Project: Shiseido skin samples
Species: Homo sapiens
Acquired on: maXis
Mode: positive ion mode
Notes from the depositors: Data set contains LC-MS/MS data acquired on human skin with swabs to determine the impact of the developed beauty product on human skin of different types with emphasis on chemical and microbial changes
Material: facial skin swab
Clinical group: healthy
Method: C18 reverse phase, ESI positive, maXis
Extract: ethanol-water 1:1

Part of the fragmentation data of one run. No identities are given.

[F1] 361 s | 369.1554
strong (>30%): 142.9381
medium (5-30%): 111.0440 143.9345 160.9466 199.0203 251.1093 285.1635 337.9159 351.2437 353.1875

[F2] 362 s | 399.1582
strong (>30%): 319.2143 363.1506 381.1619
medium (5-30%): 243.1612 279.1826 283.1918 301.2003 337.2192 382.1711 397.2944

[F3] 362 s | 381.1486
strong (>30%): 243.1634 259.1504 264.9156 283.1887 301.2086 302.2116 319.2189 363.1540
medium (5-30%): 261.1706 344.8792

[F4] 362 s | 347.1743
strong (>30%): 267.2294
medium (5-30%): 167.9942 194.9153 199.0482 258.0752 310.9052 323.2569 330.1968 335.0620 345.2357

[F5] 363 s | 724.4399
strong (>30%): 724.4495
medium (5-30%): 89.0583 117.0893 147.1008 221.1399 309.2892 371.2260 618.8724 722.4280 722.6763

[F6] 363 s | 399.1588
strong (>30%): 283.1940 301.2026 381.1646
medium (5-30%): 225.1639 243.1601 244.1646 261.1730 279.1776 296.3051 320.2162

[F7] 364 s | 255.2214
strong (>30%): 219.2114
medium (5-30%): 111.0791 115.0804 139.1109 157.1259 171.1362 181.1699 188.0564 220.2117 237.2206

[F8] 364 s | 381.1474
strong (>30%): 135.0782 241.1700 247.1495 261.1727 279.1803 299.2132 301.2069 316.3502 319.2209 372.1974

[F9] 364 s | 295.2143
strong (>30%): 179.1422 195.1393 210.8912 221.1118 221.1885 273.1395 274.9031 277.2095 290.9104 293.1772

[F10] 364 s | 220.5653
strong (>30%): 105.0324 160.9908 178.9982 215.0238
medium (5-30%): 182.9345 193.0145 197.0079 200.9556 202.0126 209.9539

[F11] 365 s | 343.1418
strong (>30%): 163.0748 341.3511
medium (5-30%): 105.0339 164.0777 296.2960 297.2978
weak (<5%): 333.9086

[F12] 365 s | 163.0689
strong (>30%): 91.0554 105.0324 107.0827 143.9991

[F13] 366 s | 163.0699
strong (>30%): 105.0302 116.0003

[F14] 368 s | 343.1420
strong (>30%): 163.0745 341.3542
medium (5-30%): 105.0322 164.0785 296.2971
weak (<5%): 163.0474 163.1109 323.2072 327.2041

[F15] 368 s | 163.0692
strong (>30%): 105.0317
medium (5-30%): 138.9879 143.9940

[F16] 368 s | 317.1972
strong (>30%): 89.0562 107.0713 111.1178 133.0914 137.1068 280.8992 295.8977 299.0480 307.6706 314.3511

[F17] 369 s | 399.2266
strong (>30%): 89.0591 113.1297 151.0943 151.1090 207.0300 319.2781 320.2865 360.8932
medium (5-30%): 288.0511 296.2892

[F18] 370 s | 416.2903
strong (>30%): 115.0716 166.1287 181.0964 190.9595 236.0135 276.9994 286.8905 301.2047 326.8170 328.8813

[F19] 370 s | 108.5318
strong (>30%): 79.0170 89.9648 100.0091

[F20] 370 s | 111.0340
strong (>30%): 88.0220 99.0179 100.0314

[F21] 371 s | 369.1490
strong (>30%): 136.9232 190.9555 195.1024 208.9627 272.2167 278.8503 307.8944 308.2180 351.1537 367.2561

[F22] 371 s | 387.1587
strong (>30%): 369.1591
medium (5-30%): 154.9310 172.9425 190.9508 241.1912 300.8999 351.1385 368.8795 369.2511 370.1615

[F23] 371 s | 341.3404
strong (>30%): 296.2950 339.1665
medium (5-30%): 142.9339 260.0787 297.2943 317.1707 323.1573 323.2367 330.0960 339.2495

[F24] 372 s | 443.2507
strong (>30%): 333.0938 363.3078
medium (5-30%): 107.0710 125.0979 141.0555 220.9731 282.8562 364.3168 433.1985 441.7162

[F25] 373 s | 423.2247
strong (>30%): 99.0063 180.9809 198.9907
medium (5-30%): 101.0212 113.1316 134.9727 181.9794 200.9879 217.0009 321.2010

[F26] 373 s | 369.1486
strong (>30%): 159.1207 193.1208 201.1644 211.9552 281.1636 300.8421 323.2076 351.1895 353.2288 367.3686

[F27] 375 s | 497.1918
strong (>30%): 89.0593 133.0861 272.9579 275.1169 293.1234 309.2803 323.0887 386.0969 479.2105 495.3098

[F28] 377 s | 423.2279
strong (>30%): 120.0807 198.9971 225.0813 308.7013 324.3498 325.2106 386.1826 387.7229 419.1758 421.2684

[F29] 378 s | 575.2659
strong (>30%): 133.0835 573.3436
medium (5-30%): 199.1208 422.5159 455.3374 456.3384 495.3903 496.3932 557.6799 573.4113

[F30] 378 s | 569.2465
strong (>30%): 233.0670 313.2008 331.2128 357.2315 401.2521 445.2822 489.3083 567.2296
medium (5-30%): 175.1529 490.2920
